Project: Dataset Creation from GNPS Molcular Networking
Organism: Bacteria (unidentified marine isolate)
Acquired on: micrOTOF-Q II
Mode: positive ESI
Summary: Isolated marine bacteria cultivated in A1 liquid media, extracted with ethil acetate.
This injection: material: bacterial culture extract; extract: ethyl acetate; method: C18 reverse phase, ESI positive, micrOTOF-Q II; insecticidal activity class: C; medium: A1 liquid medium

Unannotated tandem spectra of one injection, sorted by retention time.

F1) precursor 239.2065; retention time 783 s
Mass: 91.0499; 93.0540; 94.9100; 95.0803; 97.0869; 103.0584; 104.0532; 105.0704; 107.0758; 108.0695; 109.0745; 110.8796; 114.0227; 116.0417; 117.0692; 118.0661; 121.0603; 124.0289; 131.0698; 134.1132; 135.0893; 140.0689; 211.1046; 219.1299
Height: 100; 25; 28; 80; 34; 21; 21; 37; 78; 45; 43; 7; 7; 22; 32; 23; 25; 8; 22; 15; 27; 63; 17; 14

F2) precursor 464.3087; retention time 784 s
Mass: 96.0466; 103.0610; 104.0532; 107.0806; 119.0806; 123.0394; 139.0320; 156.0800; 255.0972; 260.2305; 261.1315; 265.2284; 276.2039; 278.2433; 286.9842; 301.1081; 305.1271; 329.1529; 330.2979; 331.3270; 335.2449; 336.2336; 353.2490; 354.2007; 358.2994; 404.3025; 410.2650; 410.3668; 419.3534; 420.0786; 421.3235; 428.3322; 435.2865; 446.2841; 461.2211; 462.2914
Height: 27; 34; 25; 43; 39; 33; 32; 25; 31; 31; 31; 31; 25; 27; 27; 27; 27; 34; 64; 31; 25; 27; 40; 38; 41; 46; 59; 34; 34; 31; 31; 32; 25; 100; 25; 81

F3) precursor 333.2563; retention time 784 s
Mass: 91.0515; 95.0779; 99.0797; 100.0196; 105.0697; 106.0705; 107.0834; 109.1032; 111.0653; 111.1115; 119.0822; 122.1020; 124.0122; 125.0969; 129.0738; 132.0909; 135.1150; 136.0566; 138.0169; 139.0713; 147.1079; 261.2099; 262.0798; 263.2105; 277.1999; 279.2296; 280.1052; 280.2295; 281.2347; 296.1995; 297.2402; 299.2154; 314.1813; 315.1104; 318.0760; 331.2037
Height: 14; 67; 6; 7; 20; 12; 34; 23; 10; 9; 13; 6; 7; 7; 6; 6; 8; 9; 6; 6; 8; 17; 11; 11; 9; 100; 9; 23; 6; 6; 20; 8; 7; 6; 6; 14

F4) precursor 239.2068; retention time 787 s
Mass: 63.0069; 81.0616; 91.0493; 93.0664; 95.0792; 96.0102; 97.0892; 99.0782; 101.0897; 103.0512; 104.0623; 105.0690; 106.0742; 107.0846; 108.0717; 109.0996; 110.0983; 111.1110; 112.0824; 115.0562; 117.0615; 118.0672; 119.0837; 120.0908; 121.0987; 122.1244; 123.1112; 124.1146; 125.0903; 133.1010; 135.1006; 137.1422; 147.1121; 149.1308; 161.1355; 203.1822
Height: 5; 6; 60; 25; 90; 5; 37; 9; 5; 13; 9; 74; 14; 48; 8; 100; 6; 37; 8; 7; 9; 5; 33; 9; 23; 6; 49; 10; 15; 14; 6; 6; 15; 6; 7; 15

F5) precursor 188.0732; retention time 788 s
Mass: 89.0354; 90.0421; 102.0422; 103.0517; 104.0267; 105.0563; 112.9937; 115.0519; 116.0490; 117.0819; 118.0575; 128.0460; 129.0515; 130.0634; 134.0528; 140.1178; 144.0724; 161.0636
Height: 5; 7; 100; 6; 3; 9; 8; 8; 7; 16; 10; 36; 45; 17; 5; 4; 11; 9

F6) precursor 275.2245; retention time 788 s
Mass: 91.0487; 92.0540; 93.0653; 94.0662; 95.0811; 96.0844; 97.0953; 99.0761; 101.0569; 103.0513; 104.0616; 105.0675; 106.0733; 107.0853; 108.0861; 109.0996; 111.1160; 113.0689; 116.0521; 117.0623; 119.0849; 120.0951; 121.0984; 122.0956; 123.1115; 125.0950; 129.0865; 133.1000; 135.1198; 137.1271; 147.1131; 161.1332; 165.1382; 177.1672; 203.1757; 221.1920
Height: 41; 5; 19; 4; 61; 5; 30; 7; 2; 6; 4; 100; 9; 52; 4; 48; 34; 4; 2; 5; 33; 3; 19; 4; 20; 20; 6; 13; 3; 4; 8; 4; 3; 4; 4; 2

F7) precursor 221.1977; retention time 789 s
Mass: 81.0626; 91.0507; 92.0500; 93.0664; 94.0710; 95.0814; 96.0829; 97.0641; 98.0623; 99.0742; 100.0770; 103.0519; 104.0537; 105.0671; 106.0696; 107.0852; 108.0884; 109.0937; 110.0994; 113.0930; 115.0439; 116.0815; 117.0699; 119.0827; 121.1006; 122.0946; 123.1136; 124.1135; 125.0908; 131.0849; 133.1013; 135.1105; 137.1267; 144.0757; 147.1140; 203.1811
Height: 3; 90; 9; 5; 8; 93; 4; 20; 4; 19; 5; 14; 7; 100; 9; 45; 7; 29; 16; 5; 3; 4; 11; 34; 9; 5; 17; 3; 4; 4; 7; 3; 5; 4; 11; 6

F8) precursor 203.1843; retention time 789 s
Mass: 91.0503; 92.0530; 93.0627; 95.0259; 95.0848; 96.0846; 103.0540; 104.0632; 105.0686; 106.0749; 109.1016; 110.1006; 115.0506; 116.0587; 117.0672; 119.0831; 120.0057; 120.0926; 120.8846; 121.1026; 133.0968; 146.0960; 147.1141; 160.1147; 173.1277; 203.1839
Height: 82; 5; 26; 3; 47; 9; 22; 19; 100; 8; 8; 7; 17; 23; 28; 38; 2; 6; 3; 22; 11; 10; 12; 8; 6; 4

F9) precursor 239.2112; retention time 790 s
Mass: 91.0522; 92.0549; 93.0679; 94.0672; 95.0814; 96.0875; 97.0648; 99.0746; 103.0505; 105.0686; 106.0707; 107.0855; 108.0891; 109.0992; 110.0661; 111.1109; 112.1016; 115.0578; 117.0748; 119.0842; 120.0890; 121.1003; 122.1112; 123.1111; 124.0850; 125.1152; 127.0676; 129.0834; 131.0783; 133.1003; 135.1104; 137.1246; 147.1146; 148.1291; 149.1028; 204.1776
Height: 54; 8; 32; 5; 100; 9; 19; 8; 15; 87; 14; 57; 8; 91; 4; 45; 4; 7; 9; 38; 3; 31; 3; 27; 5; 3; 3; 3; 5; 24; 6; 13; 16; 4; 3; 3

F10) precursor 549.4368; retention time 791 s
Mass: 91.0498; 93.0653; 95.0814; 96.0853; 97.0958; 105.0684; 107.0845; 109.0993; 111.1142; 115.0740; 119.0836; 121.0998; 123.1135; 125.1198; 129.0899; 133.1000; 134.1025; 135.1151; 137.1236; 139.1134; 143.1063; 147.1162; 151.1123; 157.1228; 161.1330; 165.1281; 169.1224; 177.1638; 179.1773; 183.1391; 203.1853; 221.1984; 239.2080; 257.2114; 275.2211; 276.2249
Height: 20; 14; 71; 7; 43; 50; 60; 100; 76; 13; 53; 55; 69; 27; 25; 69; 9; 19; 30; 19; 37; 52; 23; 21; 16; 15; 15; 7; 8; 8; 12; 18; 11; 11; 45; 7

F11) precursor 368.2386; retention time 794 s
Mass: 93.0546; 98.0956; 105.0687; 106.0624; 107.1052; 108.0363; 109.0531; 130.0660; 131.0698; 136.1085; 145.0707; 273.1766; 277.1412; 278.2155; 279.2042; 284.1018; 285.1625; 294.1882; 295.2303; 296.1581; 297.2029; 304.0469; 306.2087; 309.2108; 310.1200; 322.1167; 329.7278; 331.1829; 336.1480; 346.1278; 349.0719; 349.1927; 352.2328; 352.3286; 366.2089; 368.2394
Height: 1; 1; 1; 1; 1; 1; 1; 1; 1; 1; 1; 1; 1; 1; 2; 1; 1; 1; 1; 1; 3; 1; 1; 1; 1; 1; 1; 1; 1; 1; 1; 1; 1; 1; 6; 100

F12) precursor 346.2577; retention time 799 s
Mass: 91.0491; 92.0541; 95.0849; 97.0600; 103.0683; 105.0714; 107.0813; 109.0966; 119.0811; 123.1048; 125.0164; 133.0990; 236.1743; 249.0904; 272.1810; 273.1876; 274.2083; 275.1967; 281.2243; 282.2462; 284.2218; 285.2408; 291.1951; 292.2027; 293.2068; 294.2187; 300.1561; 309.1960; 310.2365; 311.2349; 312.2234; 314.1143; 317.0518; 326.2383; 327.2336; 328.2553
Height: 24; 14; 26; 24; 9; 14; 39; 44; 14; 8; 9; 18; 10; 10; 53; 41; 9; 40; 16; 28; 16; 13; 25; 20; 48; 11; 10; 11; 100; 44; 29; 12; 9; 22; 23; 12
